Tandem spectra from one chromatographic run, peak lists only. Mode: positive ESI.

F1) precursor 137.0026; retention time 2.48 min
HIGH, >30%: 86.0029, 86.9927, 95.0086, 95.9988, 104.0142 | MID, 5-30%: 76.9951, 77.9874, 78.9939, 87.9286, 100.0009, 116.0066, 125.0122 | LOW, <5%: 86.9602, 95.9574, 104.9911, 105.0082, 108.0077

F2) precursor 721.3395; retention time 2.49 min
HIGH, >30%: 721.3436 | MID, 5-30%: 163.0392 | LOW, <5%: 119.0882, 142.0793, 149.0632, 192.9756, 194.0818, 199.0770, 323.0879, 326.1219, 355.2165, 378.1749, 421.1008, 580.2293, 660.3353, 677.3669, 678.3543, 679.3635

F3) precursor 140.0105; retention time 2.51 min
HIGH, >30%: 78.9942, 97.0073, 99.0055, 110.0088 | MID, 5-30%: 78.0150, 78.9592, 79.0229, 80.9926, 81.0213, 88.9891, 90.9840, 101.9937, 104.0118, 104.9687, 117.0102, 119.0145, 122.9876, 124.9643

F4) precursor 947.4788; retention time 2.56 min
HIGH, >30%: 485.2374 | MID, 5-30%: 349.1115, 486.2408

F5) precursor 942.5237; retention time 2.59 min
HIGH, >30%: 81.0695, 85.0269, 129.0549, 137.1322, 147.0646, 309.1191, 480.2802 | MID, 5-30%: 71.0476, 127.0393, 145.0484, 163.0614, 164.0933, 273.0960, 317.1924, 344.1532, 346.1023, 482.2279, 501.2045

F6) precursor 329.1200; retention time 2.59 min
HIGH, >30%: 81.0686, 98.9745, 110.9762, 116.9857, 134.9955, 146.9949, 158.9976, 176.9902, 194.9996, 203.0242, 221.0298, 222.0501, 263.0332 | MID, 5-30%: 128.9868, 143.0007, 161.0120, 207.0026, 245.0345

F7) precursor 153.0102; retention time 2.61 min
HIGH, >30%: 78.9959, 97.0081, 101.0148, 123.0097, 140.9799 | MID, 5-30%: 72.9392, 79.0208, 88.9914, 90.9793, 100.0052, 104.9977, 108.9892, 110.0169, 118.0162, 120.9953, 122.9708, 141.0137, 142.9968

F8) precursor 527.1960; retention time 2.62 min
HIGH, >30%: 79.0208, 137.0598 | MID, 5-30%: 133.0701, 163.0743, 295.1320, 327.1601 | LOW, <5%: 107.0446, 145.0623, 203.1069, 328.1625

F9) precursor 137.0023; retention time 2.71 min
HIGH, >30%: 86.9930, 95.0090, 95.9981, 104.0145 | MID, 5-30%: 77.9840, 86.0041, 87.9957, 95.0454, 97.0023, 101.9896, 116.0054 | LOW, <5%: 74.9761, 80.0493, 105.0412, 108.0160, 116.9948

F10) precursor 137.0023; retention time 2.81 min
HIGH, >30%: 86.9927, 95.0093, 95.9986, 104.0146 | MID, 5-30%: 77.9880, 86.0027, 87.9283, 97.0018, 105.0167, 116.0042, 125.0065 | LOW, <5%: 78.9774, 79.0027, 81.9961, 87.9983, 89.0157, 102.9504, 108.9887

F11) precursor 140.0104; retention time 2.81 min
HIGH, >30%: 97.0066, 99.0013, 101.9971, 124.9652 | MID, 5-30%: 69.9890, 76.9670, 80.0025, 80.9889, 86.9995, 88.9633, 88.9923, 89.0222, 93.8796, 104.0120, 115.0257, 118.9952, 125.0056, 125.9730

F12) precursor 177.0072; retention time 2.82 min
HIGH, >30%: 86.0034, 95.0086, 96.0061, 104.0142 | MID, 5-30%: 76.9984, 77.9891, 86.9959, 97.0038, 105.0122, 106.0096, 108.9935, 116.0059, 117.0053, 117.9986, 125.0110, 126.0081, 146.0074, 147.0057

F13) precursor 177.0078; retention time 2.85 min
HIGH, >30%: 95.0088, 96.0036, 104.0139 | MID, 5-30%: 76.9977, 86.0030, 86.9947, 87.9980, 97.0049, 105.0129, 116.0052, 117.0033, 118.0018, 125.0112, 126.0075, 146.0084, 147.0048 | LOW, <5%: 77.9917, 137.9993

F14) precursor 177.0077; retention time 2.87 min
HIGH, >30%: 95.0090, 104.0137 | MID, 5-30%: 86.0020, 86.9969, 87.9931, 96.0067, 105.0115, 108.9954, 116.0060, 117.0028, 117.9997, 125.0091, 147.0066 | LOW, <5%: 91.0562, 97.0027, 106.9996, 118.9950, 146.0046

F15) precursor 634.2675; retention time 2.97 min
HIGH, >30%: 451.0757, 511.0993 | MID, 5-30%: 109.1012, 121.1018, 135.1195, 170.9980, 189.0066, 189.1634, 191.1807, 201.1637, 203.1794, 205.1971, 207.0187, 323.0300, 395.0861, 439.3565, 452.0821, 512.1036

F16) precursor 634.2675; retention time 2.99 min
HIGH, >30%: 189.0077, 451.0771, 511.0971 | MID, 5-30%: 109.1022, 121.1027, 146.9942, 149.1330, 173.0159, 189.1636, 191.1800, 201.1663, 203.1781, 205.1956, 207.0142, 267.0379, 395.0891, 439.3591, 452.0771

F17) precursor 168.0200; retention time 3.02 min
HIGH, >30%: 92.9923, 100.0016, 101.0050, 101.9976, 108.0167, 109.0075, 138.0186 | MID, 5-30%: 79.0021, 90.9038, 91.9861, 102.9699, 102.9996, 110.0121, 111.0032, 117.0234, 119.0067, 137.0107, 138.9912

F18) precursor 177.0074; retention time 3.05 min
HIGH, >30%: 86.0034, 95.0091, 96.0071, 104.0142, 116.0053 | MID, 5-30%: 76.9979, 86.9986, 87.9965, 96.9971, 105.0114, 107.0009, 108.9935, 117.0037, 118.0002, 125.0107, 126.0087, 146.0081, 147.0048

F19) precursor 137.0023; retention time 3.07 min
HIGH, >30%: 86.9924, 95.0091, 95.9990, 104.0148 | MID, 5-30%: 76.9991, 77.9872, 86.0038, 125.0124 | LOW, <5%: 78.0147, 87.9983, 97.0040, 106.0137, 106.9996, 113.0258, 116.0053

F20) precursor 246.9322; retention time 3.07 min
HIGH, >30%: 90.9038, 143.0103, 153.8951, 159.0088, 168.9169, 171.9046, 186.9279 | MID, 5-30%: 108.9129, 125.0009, 140.9955, 143.9831, 168.9920, 187.0033, 187.9283, 189.9187, 204.9405 | LOW, <5%: 118.9119, 186.8994

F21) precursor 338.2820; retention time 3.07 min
HIGH, >30%: 226.1555, 338.2814 | MID, 5-30%: 101.9509, 116.0694, 125.1068, 142.0860, 154.1325, 166.1327, 215.9857 | LOW, <5%: 74.0591, 97.0751, 119.9643, 123.0929, 138.1137, 157.0971, 179.9628, 217.9856, 227.1454

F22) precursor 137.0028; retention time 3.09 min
HIGH, >30%: 77.9868, 86.9919, 95.0087, 95.9992, 116.0054 | MID, 5-30%: 76.9972, 86.0021, 87.9301, 97.0027, 104.0137, 107.9899, 120.9625, 125.0106 | LOW, <5%: 80.0135, 87.9960, 100.9871, 107.0009

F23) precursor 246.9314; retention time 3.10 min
HIGH, >30%: 153.8944, 159.0067, 168.9172, 171.9040, 186.9273, 187.0012 | MID, 5-30%: 90.9042, 108.9129, 125.0023, 126.9221, 143.0110, 143.9813, 153.9655, 168.9913, 187.9299, 189.9142, 204.9391 | LOW, <5%: 140.9950

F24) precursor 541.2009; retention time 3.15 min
HIGH, >30%: 247.0758, 262.0990, 263.1035, 279.1028, 281.1174, 294.1243, 337.1320, 371.1275, 388.1541, 446.1604, 463.1875 | MID, 5-30%: 219.0808, 248.0833, 305.1052, 359.1280, 372.1318, 403.1534, 431.1606

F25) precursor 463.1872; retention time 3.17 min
HIGH, >30%: 247.0724, 262.0996, 263.1054, 279.1029, 279.1292, 281.1180, 294.1216, 337.1300, 371.1290, 388.1536 | MID, 5-30%: 219.0800, 220.0800, 357.1220, 359.1314, 372.1389, 403.1592, 414.1294, 446.1599

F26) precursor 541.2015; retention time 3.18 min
HIGH, >30%: 247.0743, 262.0960, 263.1041, 279.1013, 281.1191, 294.1243, 337.1311, 371.1296, 372.1373, 388.1594, 446.1627 | MID, 5-30%: 236.0851, 264.1074, 322.1102, 359.1310, 415.1414, 431.1564, 463.1942

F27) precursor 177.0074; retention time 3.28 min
HIGH, >30%: 95.0093, 104.0143 | MID, 5-30%: 76.9985, 86.0031, 86.9946, 87.9959, 96.0058, 97.0035, 105.0111, 108.9953, 116.0060, 117.0050, 118.0002, 125.0114, 126.0111, 147.0053 | LOW, <5%: 107.0005, 146.0065

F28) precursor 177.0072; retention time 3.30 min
HIGH, >30%: 86.0034, 95.0089, 96.0060, 104.0144 | MID, 5-30%: 76.9963, 86.9949, 97.0054, 105.0121, 108.9951, 116.0058, 117.0041, 117.9985, 125.0110, 147.0049 | LOW, <5%: 78.9913, 91.0559, 126.0095, 146.0071

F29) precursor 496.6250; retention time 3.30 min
HIGH, >30%: 98.9733, 134.9963, 153.0067, 160.0756, 176.9877, 178.0868, 195.0011, 206.0823, 213.0130 | MID, 5-30%: 116.9879, 132.0819, 161.0819, 173.0977, 184.0721, 255.0009, 262.0495, 263.0251, 304.0502

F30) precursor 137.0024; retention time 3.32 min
HIGH, >30%: 86.9926, 95.0088, 95.9986, 104.0158 | MID, 5-30%: 76.9982, 77.9875, 86.0048, 97.0039, 102.9512, 116.0076, 125.0087 | LOW, <5%: 79.0135, 86.1135, 102.9275, 108.0127

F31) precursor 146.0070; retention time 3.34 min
HIGH, >30%: 86.0027, 86.9934, 95.0084, 95.9985, 104.0141 | MID, 5-30%: 70.9581, 72.9360, 77.0006, 77.9885, 78.0146, 87.9917, 90.9479, 109.9574, 116.0052, 116.9107, 117.9099, 134.9186, 135.9209

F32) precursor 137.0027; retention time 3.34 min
HIGH, >30%: 86.9931, 95.0095, 95.9982, 104.0142 | MID, 5-30%: 76.9990, 77.9872, 86.0034, 99.0048, 116.0054, 125.0105 | LOW, <5%: 78.9936, 93.1021, 102.9549, 108.9782, 120.9417

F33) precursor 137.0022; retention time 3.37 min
HIGH, >30%: 77.9874, 86.9929, 95.0087, 95.9985, 104.0142 | MID, 5-30%: 76.9942, 86.0040, 86.0369, 87.9237, 88.0027, 116.0053, 118.9912, 125.0118 | LOW, <5%: 78.9904, 85.9730, 97.0049, 101.9967, 105.0102

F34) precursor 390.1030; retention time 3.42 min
HIGH, >30%: 116.9852, 195.0016, 215.1052 | MID, 5-30%: 76.9254, 98.9732, 107.0877, 111.0434, 131.0885, 134.9955, 153.0078, 160.1148, 161.1078, 170.9546, 172.9499, 173.0943, 187.1135, 203.0767, 213.0077

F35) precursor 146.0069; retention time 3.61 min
HIGH, >30%: 86.0022, 86.9940, 90.9485, 95.0101, 96.0014, 116.0046 | MID, 5-30%: 72.9579, 81.0043, 81.9519, 87.9277, 88.0001, 88.9648, 108.9957, 116.9177, 116.9928, 134.9165, 138.9740, 139.9791

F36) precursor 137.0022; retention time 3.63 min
HIGH, >30%: 77.9874, 86.9919, 95.0091, 95.9986, 104.0144 | MID, 5-30%: 71.0077, 76.9964, 86.0033, 87.0450, 87.9986, 97.0009, 116.0076, 125.0099 | LOW, <5%: 77.9618, 78.0846, 79.0230, 95.9780, 107.0009

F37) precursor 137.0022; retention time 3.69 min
HIGH, >30%: 86.9926, 95.0086, 95.9985 | MID, 5-30%: 76.9980, 77.9876, 86.0029, 87.9981, 97.0009, 104.0132, 116.0048, 125.0116 | LOW, <5%: 74.9756, 78.9896, 86.8726, 86.9347, 102.9484, 107.0001, 120.9664

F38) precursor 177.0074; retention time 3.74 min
HIGH, >30%: 95.0091, 104.0137 | MID, 5-30%: 86.0026, 86.9947, 96.0062, 97.0067, 105.0127, 107.9986, 108.9943, 116.0045, 117.0036, 117.9998, 125.0111, 126.0088, 147.0051 | LOW, <5%: 76.9971, 77.9871, 87.9991

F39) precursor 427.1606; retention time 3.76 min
HIGH, >30%: 331.1365 | MID, 5-30%: 155.0002, 165.0004, 166.9812, 281.1004, 329.1178, 332.1406, 349.1436, 350.1525 | LOW, <5%: 105.0720, 145.0033, 151.9892, 152.9966, 199.0172, 205.0336, 213.0308, 225.0368, 240.0583

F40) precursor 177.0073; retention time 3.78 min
HIGH, >30%: 86.0024, 95.0088, 104.0138 | MID, 5-30%: 76.9980, 86.9992, 87.9988, 91.0532, 96.0051, 96.9999, 105.0134, 109.9869, 116.0060, 117.0033, 117.9984, 125.0101, 126.0094, 147.0065 | LOW, <5%: 108.9948

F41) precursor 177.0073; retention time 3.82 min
HIGH, >30%: 95.0090, 104.0147 | MID, 5-30%: 76.9994, 86.0033, 86.9977, 96.0049, 97.0030, 105.0116, 108.9956, 116.0053, 117.0040, 118.0001, 125.0111, 126.0104, 147.0076 | LOW, <5%: 77.9908, 106.0134, 118.9483

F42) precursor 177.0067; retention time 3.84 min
HIGH, >30%: 95.0086, 104.0143 | MID, 5-30%: 76.9978, 86.0024, 86.9959, 88.0001, 96.0063, 97.0035, 105.0125, 108.9937, 116.0054, 117.0019, 118.0003, 125.0109, 126.0093, 146.0074, 147.0056 | LOW, <5%: 118.9892

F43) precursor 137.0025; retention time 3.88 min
HIGH, >30%: 77.9868, 86.9925, 95.0095, 95.9991, 104.0151 | MID, 5-30%: 71.0067, 74.0102, 86.0024, 87.9277, 96.9848, 96.9981, 102.9465, 108.0161, 116.0042, 118.0009, 118.9441 | LOW, <5%: 87.9955, 88.9917

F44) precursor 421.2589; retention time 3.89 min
HIGH, >30%: 95.0862, 107.0837, 119.0887, 121.0999, 151.0764, 157.1024, 303.2286 | MID, 5-30%: 81.0685, 109.1026, 121.0653, 133.1000, 147.1183, 159.1244, 175.1494, 203.1811, 220.1411, 269.2256, 287.2361

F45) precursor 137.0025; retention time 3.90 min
HIGH, >30%: 86.9937, 95.0089, 95.9991, 104.0146 | MID, 5-30%: 76.9992, 79.0216, 86.0056, 87.9278, 91.9833, 97.0044, 106.9985, 116.0034, 116.1364, 118.9477 | LOW, <5%: 77.9773, 96.0363, 102.9448, 108.9578

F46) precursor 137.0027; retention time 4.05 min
HIGH, >30%: 86.9926, 95.0099, 95.9983, 104.0138 | MID, 5-30%: 74.9762, 77.9903, 85.9949, 87.9998, 92.9449, 93.1118, 95.9138, 97.0039, 102.9529, 103.9252, 111.0185, 116.0049, 118.9484, 125.0122

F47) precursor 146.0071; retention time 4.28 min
HIGH, >30%: 95.0082, 95.9995, 107.9736 | MID, 5-30%: 72.9380, 76.9980, 77.9852, 86.0039, 86.9806, 87.9043, 90.9483, 95.0494, 95.1211, 98.8523, 104.0021, 109.9557, 133.9553, 134.9191, 137.9298

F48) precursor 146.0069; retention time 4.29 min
HIGH, >30%: 77.9874, 90.9462, 95.0092, 95.9987, 102.9528, 104.0074, 123.9655, 126.9653, 132.9258, 134.9246 | MID, 5-30%: 99.0381

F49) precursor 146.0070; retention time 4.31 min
HIGH, >30%: 95.0101, 95.9981, 104.0146 | MID, 5-30%: 70.9570, 86.9946, 106.9999, 116.0051, 116.9073, 124.9908, 133.9264, 136.9189

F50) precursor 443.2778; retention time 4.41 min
HIGH, >30%: 443.2774 | LOW, <5%: 105.0713, 107.0854, 131.0846, 135.0795, 135.1173, 137.1311, 145.1023, 159.0782, 161.1308, 173.0970, 183.1192, 245.1539, 261.1461, 267.1756, 285.1877, 341.2473, 425.3378

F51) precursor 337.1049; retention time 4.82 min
HIGH, >30%: 337.1054 | MID, 5-30%: 121.0638, 152.9510, 174.0232, 204.8911, 214.9667, 219.8733, 254.0959, 297.2537 | LOW, <5%: 153.9733, 161.0975, 175.0173

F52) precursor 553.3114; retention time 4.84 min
HIGH, >30%: 251.0476, 307.1110, 363.1722, 419.2350, 475.2988 | MID, 5-30%: 147.1174, 225.0432, 252.0525, 299.0597, 364.1742, 420.2426, 476.3002 | LOW, <5%: 79.0185, 91.0555, 175.0190, 223.0644, 308.1147, 355.0695

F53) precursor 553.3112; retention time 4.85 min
HIGH, >30%: 251.0469, 307.1120, 363.1727, 419.2351 | MID, 5-30%: 252.0535, 308.1127, 364.1745, 420.2401, 475.3003, 476.3055 | LOW, <5%: 79.0199, 269.0515, 299.0648, 363.1110

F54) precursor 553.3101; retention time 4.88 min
HIGH, >30%: 251.0482, 307.1100, 363.1727, 419.2397 | MID, 5-30%: 79.0183, 223.0578, 225.0413, 252.0486, 364.1730, 420.2339, 475.3001, 476.3007 | LOW, <5%: 250.9882, 269.0608, 308.1022

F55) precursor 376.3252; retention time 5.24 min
HIGH, >30%: 79.0202, 298.3113 | MID, 5-30%: 80.0261, 81.0166, 129.9918, 169.9849, 209.0423, 348.2627 | LOW, <5%: 272.1193, 331.8855

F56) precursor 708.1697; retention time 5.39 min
HIGH, >30%: 708.1711 | MID, 5-30%: 302.0602 | LOW, <5%: 73.0449, 93.0531, 131.0856, 216.1812, 223.0604, 225.0388, 301.0630, 304.0586, 357.0438, 359.0255, 359.0597, 361.0209, 373.0962, 431.2799, 432.0934, 433.0941

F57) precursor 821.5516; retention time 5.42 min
HIGH, >30%: 821.5547 | MID, 5-30%: 413.2677, 431.2750 | LOW, <5%: 124.1217, 128.9587, 175.1091, 184.0258, 217.1562, 288.2466, 353.1255, 371.1700, 391.2165, 414.2648, 432.2798, 487.2737, 604.3438, 651.5348, 774.4508

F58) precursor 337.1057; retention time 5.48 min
HIGH, >30%: 95.0861, 337.1074 | MID, 5-30%: 70.0730, 85.1003, 120.9241, 135.0003, 142.1271, 154.9143, 156.9639, 165.0078, 170.9619, 184.2036, 186.9920, 213.0614, 214.9763, 223.9096, 254.1302, 319.3473

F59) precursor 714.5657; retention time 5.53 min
HIGH, >30%: 679.5314, 680.5350 | MID, 5-30%: 95.0854, 105.0703, 107.0866, 109.1017, 121.1019, 123.1170, 133.1015, 135.1164, 147.1164, 149.1310, 163.1469, 203.1799, 273.2578, 274.2613, 289.2511, 389.2726

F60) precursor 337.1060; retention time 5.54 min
HIGH, >30%: 337.1059 | MID, 5-30%: 93.0670, 128.1069, 140.9871, 153.0529, 154.9325, 154.9486, 181.9279, 182.0015, 191.1784, 200.0718, 206.1719, 208.0241, 216.9653, 217.9191, 221.8721, 245.0625, 258.9601

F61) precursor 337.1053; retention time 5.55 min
HIGH, >30%: 337.1054 | MID, 5-30%: 120.9296, 124.9365, 125.9846, 139.9278, 156.9882, 161.0118, 165.1626, 166.9985, 168.0450, 179.0062, 179.0634, 186.8766, 198.2184, 218.9103, 279.1505, 308.9038, 321.3157

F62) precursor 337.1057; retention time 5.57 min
HIGH, >30%: 337.1042 | MID, 5-30%: 91.0541, 107.0836, 118.0842, 119.0886, 140.8456, 161.0704, 162.9527, 170.9598, 201.8626, 203.8821, 204.8964, 214.9698, 216.9707, 219.0567, 283.8973, 290.9415, 295.1791

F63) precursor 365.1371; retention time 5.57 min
HIGH, >30%: 365.1385 | MID, 5-30%: 130.9951, 147.1174, 162.9439, 162.9991, 230.0747, 240.8645, 282.8608, 336.3665, 348.0395 | LOW, <5%: 92.9636, 124.9409, 137.0918, 157.9361, 197.9417, 258.8854, 300.8728, 332.0141

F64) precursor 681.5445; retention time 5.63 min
HIGH, >30%: 93.0702, 95.0854, 107.0864, 109.1011, 135.1178, 147.1158, 149.1347, 163.1484, 205.1937, 273.2596, 663.5381, 664.5424 | MID, 5-30%: 119.0858, 121.1018, 123.1174, 133.1020, 201.1601, 271.2371

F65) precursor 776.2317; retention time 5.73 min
HIGH, >30%: 91.0572, 167.0554, 223.0636, 225.0433, 285.0105, 299.0610, 355.0705, 359.0307, 371.1018 | MID, 5-30%: 73.0463, 149.0441, 226.0459, 281.0513, 300.0631, 356.0717, 372.1017, 429.0891, 445.1197

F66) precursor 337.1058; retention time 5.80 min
HIGH, >30%: 81.0686, 95.0674, 102.9052, 117.9646, 134.9356, 155.9864, 164.9625, 170.9651, 198.9510, 218.9027, 230.9670, 242.9140, 272.8748, 283.1021 | MID, 5-30%: 152.9520

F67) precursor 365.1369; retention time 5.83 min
HIGH, >30%: 365.1389 | MID, 5-30%: 116.9839, 132.0907, 135.1123, 139.9252, 153.9564, 158.9409, 172.9417, 172.9597, 212.8550, 242.8680, 243.0953, 254.9086, 300.8797, 318.8845, 319.8843, 342.0048, 347.1231

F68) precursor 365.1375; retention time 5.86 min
HIGH, >30%: 365.1370 | MID, 5-30%: 79.0207, 105.0349, 140.9590, 154.9516, 170.9642, 201.0810, 282.8680, 300.8772, 342.0140 | LOW, <5%: 139.9866, 204.8439, 220.9744, 227.8331, 256.8921, 286.8637, 309.1031, 336.1331

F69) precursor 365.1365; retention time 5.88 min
HIGH, >30%: 365.1376 | MID, 5-30%: 80.9522, 105.0320, 147.0800, 180.9914, 199.0868, 218.9594, 272.8802, 282.8660, 287.8686, 291.2401, 292.2213, 300.8777, 342.0035, 349.2577 | LOW, <5%: 226.8674, 265.1443, 302.8719

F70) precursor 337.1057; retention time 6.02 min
HIGH, >30%: 337.1091 | MID, 5-30%: 107.0480, 120.9259, 137.0508, 152.9524, 154.9672, 155.9876, 156.9776, 163.0025, 167.1703, 195.9575, 196.9118, 198.9525, 216.9675, 230.9972, 231.0633, 234.9879, 236.8778

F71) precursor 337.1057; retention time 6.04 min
HIGH, >30%: 337.1078 | MID, 5-30%: 103.9761, 124.9398, 130.8247, 154.9693, 162.9523, 172.9873, 174.9912, 180.9485, 181.9642, 184.9761, 188.0076, 195.8965, 207.0038, 211.8875, 296.3267, 301.0804, 321.3112

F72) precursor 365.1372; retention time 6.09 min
HIGH, >30%: 365.1399 | MID, 5-30%: 131.0355, 184.8893, 242.8936, 291.8987, 300.8783, 307.1519 | LOW, <5%: 105.0214, 145.0048, 153.0410, 155.9552, 189.9376, 214.8834, 226.9462, 239.1134, 243.0996, 255.8692, 284.8769

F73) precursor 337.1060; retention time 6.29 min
HIGH, >30%: 337.1100 | MID, 5-30%: 152.9222, 155.0007, 155.9837, 170.9632, 171.9599, 172.9382, 172.9600, 173.0412, 181.1640, 188.0030, 205.0284, 274.9861, 279.0999, 290.8577 | LOW, <5%: 152.9528, 212.0603, 235.0472

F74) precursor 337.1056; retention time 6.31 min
HIGH, >30%: 337.1044 | MID, 5-30%: 80.9445, 105.0304, 108.9304, 111.0900, 120.9243, 132.9124, 134.0197, 152.9454, 153.9937, 154.9606, 205.0151, 213.8868, 218.8680, 225.8763, 237.1041, 263.1527, 279.1272

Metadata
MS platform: Maxis II HD Bruker q-TOF
This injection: run type: standard
Study: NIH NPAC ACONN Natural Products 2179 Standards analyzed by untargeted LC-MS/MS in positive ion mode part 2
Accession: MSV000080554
